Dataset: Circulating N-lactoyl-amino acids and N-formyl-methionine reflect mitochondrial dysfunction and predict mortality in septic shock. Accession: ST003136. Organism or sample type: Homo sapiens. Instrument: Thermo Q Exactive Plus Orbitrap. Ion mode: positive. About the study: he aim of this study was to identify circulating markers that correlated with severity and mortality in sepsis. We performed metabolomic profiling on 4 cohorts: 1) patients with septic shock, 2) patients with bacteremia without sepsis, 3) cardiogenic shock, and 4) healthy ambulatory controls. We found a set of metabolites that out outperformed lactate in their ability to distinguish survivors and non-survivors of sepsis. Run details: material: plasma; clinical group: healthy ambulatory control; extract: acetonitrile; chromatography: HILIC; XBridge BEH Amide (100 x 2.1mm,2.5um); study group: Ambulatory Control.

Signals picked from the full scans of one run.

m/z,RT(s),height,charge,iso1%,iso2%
224.029,173,4.0e5,1,9,-
88.076,173,3.6e5,-,-,-
360.274,173,1.6e5,1,20,-
358.258,173,1.3e5,-,-,-
314.171,173,1.1e5,-,-,-
240.003,173,8.6e4,-,-,-
309.007,173,4.7e4,-,-,-
425.069,173,4.6e4,-,-,-
403.087,173,3.2e4,-,-,-
512.334,177,5.4e5,1,27,-
105.034,177,4.5e5,1,8,-
180.065,177,4.5e5,1,9,-
534.316,177,1.5e5,1,29,-
245.186,177,8.3e4,1,17,-
265.116,177,4.9e4,-,-,-
100.039,177,4.8e4,-,-,-
139.048,177,4.1e4,-,-,-
86.060,178,3.9e5,-,-,-
450.321,178,3.2e5,1,26,6
281.105,178,3.1e5,1,15,60
432.310,178,2.9e5,1,31,-
472.303,178,2.1e5,1,26,-
414.300,178,1.9e5,1,27,-
359.124,178,1.0e5,1,13,-
281.113,178,8.6e4,-,-,-
143.082,178,7.1e4,-,-,-
303.095,178,6.8e4,-,-,-
479.229,178,6.0e4,1,23,-
127.039,178,4.2e4,-,-,-
356.243,178,3.9e4,-,-,-
430.161,178,3.7e4,-,-,-
162.058,178,3.5e4,-,-,-
214.073,178,3.4e4,-,-,-
305.085,179,3.7e5,1,11,-
308.085,179,3.7e5,1,11,-
308.185,179,3.0e5,1,18,-
154.061,179,2.3e5,1,8,-
324.059,179,2.0e5,1,12,-
321.059,179,1.7e5,-,-,-
286.103,179,1.5e5,1,13,-
215.070,179,1.4e5,-,-,-
341.157,179,1.0e5,-,-,-
293.147,179,9.8e4,1,14,-
185.092,179,9.8e4,-,-,-
173.078,179,7.0e4,-,-,-
386.124,179,5.3e4,-,-,-
166.072,179,5.1e4,-,-,-
467.348,179,4.8e4,1,36,-
156.015,179,4.2e4,-,-,-
288.087,179,4.0e4,-,-,-
581.239,179,3.9e4,-,-,-
523.287,179,3.9e4,-,-,-
312.126,179,2.9e4,-,-,-
151.061,181,3.0e5,1,6,-
137.046,181,1.5e5,-,-,-
141.139,181,6.5e4,-,-,-
136.062,182,1.6e5,-,-,-
346.258,182,3.2e4,-,-,-
174.998,184,3.0e5,1,9,38
104.992,184,1.5e5,-,-,-
145.076,184,9.5e4,-,-,-
190.972,184,6.1e4,-,-,-
181.061,184,5.0e4,-,-,-
138.066,184,4.1e4,-,-,-
438.038,184,3.7e4,-,-,-
441.124,184,3.4e4,-,-,-
305.197,186,7.4e5,1,17,-
269.126,186,4.1e5,1,14,-
146.060,186,1.4e5,-,-,-
285.100,186,1.3e5,-,-,-
155.081,186,5.2e4,-,-,-
218.081,186,4.5e4,-,-,-
199.001,186,3.6e4,-,-,-
138.043,187,4.3e5,-,-,-
181.009,187,3.5e5,-,-,-
174.102,187,2.5e5,1,9,-
235.108,187,2.1e5,-,-,-
200.054,187,2.1e5,-,-,-
160.025,187,1.2e5,-,-,-
311.040,187,6.8e4,-,-,-
281.988,187,5.8e4,-,-,-
247.161,187,3.6e4,-,-,-
80.948,188,2.2e5,-,-,-
282.982,188,4.4e4,-,-,-
119.090,188,4.1e4,-,-,-
122.081,189,3.9e5,-,-,-
195.099,189,2.8e5,-,-,-
146.060,189,2.5e5,-,-,-
267.008,189,1.9e5,-,-,-
190.050,189,1.7e5,-,-,-
125.071,189,1.6e5,-,-,-
325.017,189,1.5e5,-,-,-
144.081,189,1.3e5,-,-,-
481.067,189,1.3e5,-,-,-
170.060,189,1.1e5,-,-,-
110.035,189,1.1e5,-,-,-
186.076,189,7.7e4,-,-,-
202.086,189,7.4e4,-,-,-
178.072,189,7.3e4,-,-,-
289.040,189,7.1e4,-,-,-
101.071,189,6.9e4,-,-,-
182.103,189,6.5e4,-,-,-
220.108,189,5.2e4,-,-,-
451.007,189,4.3e4,-,-,-
484.303,189,4.1e4,-,-,-
80.948,191,5.0e5,-,-,-
257.113,191,4.0e5,-,-,-
184.064,191,3.1e5,-,-,-
251.101,191,2.4e5,-,-,-
118.065,191,2.2e5,-,-,-
82.945,191,1.8e5,-,-,-
96.922,191,1.7e5,-,-,-
248.141,191,1.7e5,-,-,-
245.027,191,1.6e5,-,-,-
267.058,191,1.5e5,-,-,-
138.054,191,1.5e5,-,-,-
491.209,191,9.0e4,-,-,-
233.128,191,6.8e4,-,-,-
143.072,191,6.0e4,-,-,-
402.284,191,5.5e4,-,-,-
404.957,191,5.5e4,-,-,-
324.967,191,5.2e4,-,-,-
223.096,191,4.7e4,-,-,-
245.077,192,5.6e5,-,-,-
360.202,192,3.7e5,1,15,-
98.919,192,6.7e4,-,-,-
152.022,193,3.4e5,-,-,-
370.171,193,2.8e5,-,-,-
274.201,193,2.2e5,-,-,-
193.162,193,1.5e5,-,-,-
268.104,193,7.8e4,-,-,-
230.140,193,7.3e4,-,-,-
196.865,193,6.2e4,-,-,-
114.058,194,7.9e5,-,-,-
249.107,194,7.8e5,-,-,-
371.166,194,3.4e5,-,-,-
104.107,194,2.3e5,-,-,-
258.108,194,2.0e5,-,-,-
227.109,194,1.8e5,-,-,-
370.208,194,1.1e5,-,-,-
208.133,195,6.1e5,1,14,-
297.122,195,2.7e5,-,-,-
339.140,195,2.6e5,-,-,-
302.196,195,2.3e5,-,-,-
155.093,195,1.3e5,-,-,-
97.040,195,1.3e5,-,-,-
86.071,196,3.8e5,-,-,-
213.134,196,3.7e5,-,-,-
603.265,196,3.3e5,1,37,-
112.050,196,3.3e5,-,-,-
99.043,196,2.7e5,-,-,-
256.300,196,1.4e5,-,-,-
226.082,196,1.3e5,-,-,-
170.092,196,9.3e4,-,-,-
198.862,196,6.1e4,-,-,-
490.207,198,3.0e5,-,-,-
300.155,198,1.3e5,-,-,-
71.048,198,9.5e4,-,-,-
72.044,198,7.2e4,-,-,-
256.820,198,6.7e4,-,-,-
330.227,199,2.2e5,-,-,-
279.131,199,1.5e5,-,-,-
127.123,201,7.8e4,-,-,-
167.069,201,7.1e4,-,-,-
79.006,201,6.0e4,-,-,-
115.050,202,6.6e5,-,-,-
114.107,202,5.9e5,-,-,-
122.096,202,1.0e5,-,-,-
426.321,202,6.0e4,-,-,-
206.067,202,3.7e4,-,-,-
142.086,204,6.6e5,1,7,-
312.130,204,2.8e5,-,-,-
272.185,204,2.0e5,1,21,-
240.071,204,1.9e5,-,-,-
96.044,204,1.1e5,-,-,-
180.088,204,9.7e4,-,-,-
220.133,204,8.5e4,-,-,-
127.087,204,6.1e4,-,-,-
497.342,204,6.0e4,-,-,-
205.034,204,5.6e4,-,-,-
524.370,204,4.8e4,-,-,-
98.919,204,3.8e4,-,-,-
269.074,204,3.0e4,-,-,-
195.121,204,3.0e4,-,-,-
88.076,205,4.5e5,-,-,-
181.061,205,1.9e5,-,-,-
223.096,205,1.5e5,-,-,-
133.049,205,9.5e4,-,-,-
157.061,205,9.2e4,-,-,-
79.228,205,8.5e4,-,-,-
175.053,205,8.1e4,-,-,-
243.127,205,6.0e4,-,-,-
402.284,205,5.0e4,-,-,-
98.984,205,3.3e4,-,-,-
114.128,206,1.9e5,-,-,-
229.082,206,1.4e5,-,-,-
181.086,206,9.6e4,-,-,-
156.077,206,7.6e4,-,-,-
79.450,206,7.5e4,-,-,-
152.057,206,7.0e4,-,-,-
211.071,206,7.0e4,-,-,-
130.159,206,6.8e4,-,-,-
97.028,206,5.7e4,-,-,-
640.344,206,3.4e4,-,-,-
100.112,207,5.6e5,1,6,-
257.149,207,4.4e5,1,12,-
159.051,207,2.3e5,-,-,-
111.055,207,1.9e5,-,-,-
139.050,207,1.4e5,-,-,-
155.081,207,7.6e4,-,-,-
174.112,207,5.2e4,-,-,-
122.023,207,3.5e4,-,-,-
121.040,207,3.4e4,-,-,-
156.138,207,3.4e4,-,-,-
761.586,207,3.4e4,-,-,-
125.163,209,3.6e5,-,-,-
174.149,209,1.6e5,-,-,-
179.147,209,1.2e5,-,-,-
318.227,209,7.4e4,-,-,-
254.117,209,5.3e4,-,-,-
184.097,209,5.3e4,-,-,-
164.057,209,3.8e4,-,-,-
224.128,209,3.7e4,-,-,-
361.273,209,3.3e4,-,-,-
87.092,209,3.3e4,-,-,-
143.081,210,1.6e5,-,-,-
259.092,210,9.1e4,-,-,-
110.071,210,7.2e4,-,-,-
200.092,210,6.5e4,-,-,-
223.071,210,3.0e4,-,-,-
219.076,211,2.3e5,-,-,-
171.088,211,1.9e5,-,-,-
120.011,211,9.4e4,-,-,-
247.133,211,5.9e4,-,-,-
165.076,211,5.2e4,-,-,-
522.179,211,4.2e4,-,-,-
603.292,212,1.4e5,1,32,-
102.128,212,1.1e5,-,-,-
621.303,212,7.1e4,1,43,-
137.071,212,6.2e4,-,-,-
206.102,212,3.2e4,-,-,-
163.042,214,4.3e5,1,9,5
126.066,214,3.3e5,-,-,-
258.170,214,1.7e5,1,14,-
154.072,214,1.7e5,-,-,-
133.032,214,9.6e4,-,-,-
581.308,214,8.2e4,-,-,-
285.026,214,4.9e4,-,-,-
207.049,214,4.6e4,-,-,-
599.319,214,4.5e4,-,-,-
160.133,215,4.1e5,1,10,-
158.117,215,2.2e5,-,-,-
298.114,215,1.5e5,-,-,-
579.292,215,1.2e5,-,-,-
416.315,215,7.8e4,-,-,-
597.302,215,6.7e4,-,-,-
194.070,215,3.2e4,-,-,-
185.067,215,3.0e4,-,-,-
337.273,215,3.0e4,-,-,-
221.190,215,2.9e4,-,-,-
112.051,216,7.2e5,1,4,-
197.128,216,3.1e5,1,12,-
192.105,216,1.5e5,-,-,-
182.067,216,6.3e4,-,-,-
111.092,216,5.1e4,-,-,-
192.069,216,4.9e4,-,-,-
296.149,216,4.3e4,-,-,-
99.044,216,3.7e4,-,-,-
206.045,216,3.3e4,-,-,-
245.149,218,5.0e5,1,13,-
91.054,218,2.5e5,-,-,-
509.335,218,9.1e4,-,-,-
128.045,218,6.9e4,-,-,-
147.065,218,6.8e4,-,-,-
449.047,218,4.3e4,-,-,-
389.056,219,3.6e5,-,-,-
160.076,219,3.4e5,-,-,-
285.005,219,1.7e5,-,-,-
283.007,219,1.7e5,-,-,-
447.050,219,9.5e4,-,-,-
445.053,219,8.5e4,-,-,-
478.197,219,6.7e4,-,-,-
88.063,219,6.5e4,-,-,-
177.102,219,6.0e4,-,-,-
112.087,219,5.7e4,-,-,-
259.104,219,5.3e4,-,-,-
414.300,219,4.8e4,-,-,-
129.054,219,4.7e4,-,-,-
267.979,219,4.2e4,-,-,-
819.072,219,3.9e4,-,-,-
265.981,219,3.8e4,-,-,-
254.102,219,3.7e4,-,-,-
141.999,219,3.6e4,-,-,-
107.049,219,3.3e4,-,-,-
183.035,219,3.0e4,-,-,-
342.044,220,9.2e5,-,-,-
199.082,220,8.6e5,1,7,-
285.047,220,6.6e5,-,-,-
552.059,220,3.3e5,-,-,-
148.043,220,2.9e5,-,-,-
157.072,220,2.8e5,-,-,-
181.037,220,2.4e5,-,-,-
495.062,220,1.9e5,-,-,-
79.228,220,1.7e5,-,-,-
551.061,220,1.6e5,-,-,-
79.006,220,1.4e5,-,-,-
79.450,220,1.4e5,-,-,-
550.062,220,1.4e5,-,-,-
207.113,220,1.4e5,-,-,-
232.043,220,1.3e5,-,-,-
397.044,220,1.2e5,-,-,-
658.066,220,1.2e5,-,-,-
339.047,220,1.2e5,-,-,-
603.064,220,8.6e4,-,-,-
526.264,220,8.0e4,-,-,-
79.672,220,6.9e4,-,-,-
78.784,220,6.2e4,-,-,-
419.551,220,5.8e4,-,-,-
392.050,220,5.7e4,-,-,-
664.057,220,5.7e4,-,-,-
111.044,220,5.4e4,-,-,-
301.139,220,5.4e4,-,-,-
723.051,220,4.9e4,-,-,-
83.049,220,4.7e4,-,-,-
158.154,220,4.2e4,-,-,-
443.056,220,4.0e4,-,-,-
417.554,220,3.8e4,-,-,-
552.558,220,3.2e4,-,-,-
196.067,220,3.2e4,-,-,-
291.038,220,3.1e4,-,-,-
313.545,220,3.1e4,-,-,-
365.550,220,3.0e4,-,-,-
399.041,220,3.0e4,-,-,-
548.064,220,2.9e4,-,-,-
181.072,221,8.6e5,1,9,-
391.053,221,8.3e5,-,-,-
177.043,221,8.0e5,-,-,-
393.050,221,7.9e5,-,-,-
179.040,221,7.7e5,-,-,-
499.056,221,7.4e5,-,-,-
247.108,221,6.7e5,1,16,-
129.066,221,6.4e5,-,-,-
147.076,221,6.2e5,-,-,-
100.050,221,6.0e5,-,-,-
280.154,221,5.7e5,1,14,-
497.059,221,5.6e5,-,-,-
442.059,221,5.4e5,-,-,-
501.053,221,5.3e5,-,-,-
283.050,221,4.1e5,-,-,-
395.047,221,4.1e5,-,-,-
287.044,221,3.9e5,-,-,-
136.076,221,3.8e5,-,-,-
450.047,221,3.7e5,-,-,-
707.075,221,3.5e5,1,8,-
503.050,221,2.9e5,-,-,-
266.116,221,2.6e5,-,-,-
319.165,221,2.5e5,1,25,-
721.054,221,2.4e5,-,-,-
83.060,221,2.4e5,-,-,-
554.056,221,2.4e5,1,46,44
190.097,221,2.3e5,-,-,-
553.058,221,2.2e5,-,-,-
344.041,221,2.1e5,-,-,-
171.076,221,1.6e5,-,-,-
660.063,221,1.5e5,-,-,-
101.071,221,1.5e5,-,-,-
289.041,221,1.3e5,-,-,-
605.061,221,1.3e5,1,32,90
102.055,221,1.3e5,-,-,-
662.060,221,1.1e5,-,-,-
230.046,221,1.0e5,-,-,-
219.113,221,9.0e4,-,-,-
292.157,221,8.7e4,-,-,-
609.055,221,8.6e4,-,-,-
337.050,221,8.3e4,-,-,-
452.044,221,8.3e4,-,-,-
873.074,221,8.2e4,1,85,95
656.068,221,8.1e4,-,-,-
872.076,221,7.4e4,-,-,-
323.171,221,7.2e4,-,-,-
170.045,221,7.2e4,-,-,-
234.040,221,6.5e4,-,-,-
173.071,221,6.2e4,-,-,-
226.107,221,5.7e4,-,-,-
312.547,221,5.0e4,-,-,-
821.070,221,4.6e4,-,-,-
418.553,221,4.6e4,-,-,-
871.077,221,4.2e4,-,-,-
311.548,221,3.9e4,-,-,-
394.046,221,3.7e4,-,-,-
271.226,221,3.5e4,-,-,-
71.037,221,3.4e4,-,-,-
366.548,221,3.3e4,-,-,-
74.096,222,5.7e5,-,-,-
205.064,222,1.4e5,-,-,-
127.050,222,1.4e5,-,-,-
124.039,222,1.2e5,-,-,-
505.047,222,1.1e5,-,-,-
341.044,222,8.4e4,-,-,-
167.107,222,8.0e4,-,-,-
